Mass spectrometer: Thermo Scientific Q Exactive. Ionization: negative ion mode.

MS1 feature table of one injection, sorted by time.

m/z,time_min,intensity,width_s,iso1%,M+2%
285.103,1.03,1.2e5,5,-,-
302.018,1.14,3.1e5,27,6,-
312.908,1.16,1.2e5,36,26,44
208.934,1.29,5.8e5,43,-,-
210.932,1.29,2.3e5,43,-,-
250.981,1.31,1.2e5,33,-,-
144.975,1.55,2.0e5,26,-,-
100.986,1.57,3.0e5,25,-,-
300.968,1.57,2.1e5,41,-,-
232.925,1.57,1.3e5,46,-,-
276.931,1.58,4.5e5,37,-,-
232.979,1.59,1.9e5,43,-,-
173.957,1.60,1.4e5,44,16,-
336.898,1.62,3.5e5,39,23,15
258.921,1.62,3.0e5,41,-,-
272.883,1.62,2.6e5,39,-,-
165.020,1.62,1.9e5,46,-,-
222.991,1.62,1.2e5,41,-,-
235.953,1.62,5.0e5,40,-,-
196.994,1.62,4.7e5,41,-,-
114.936,1.62,4.3e5,21,-,-
154.947,1.62,3.6e5,44,-,-
195.906,1.62,2.6e5,42,10,-
236.953,1.62,2.6e5,41,-,-
181.009,1.62,2.2e5,36,-,-
141.021,1.62,2.0e5,46,-,-
166.016,1.62,2.0e5,47,-,-
254.961,1.62,1.2e5,37,-,-
275.935,1.62,1.1e5,38,-,-
129.032,1.64,1.2e5,2,-,-
234.098,1.65,1.6e5,41,-,-
135.051,1.70,2.3e5,35,-,-
146.046,1.71,1.5e5,23,-,-
129.032,1.74,1.4e5,6,-,-
111.020,1.74,1.2e5,41,-,-
115.040,1.75,7.7e5,44,-,-
326.110,1.75,2.0e5,42,-,-
71.013,1.75,2.0e5,43,-,-
122.025,1.75,1.5e5,24,-,-
100.004,1.76,2.9e5,50,-,-
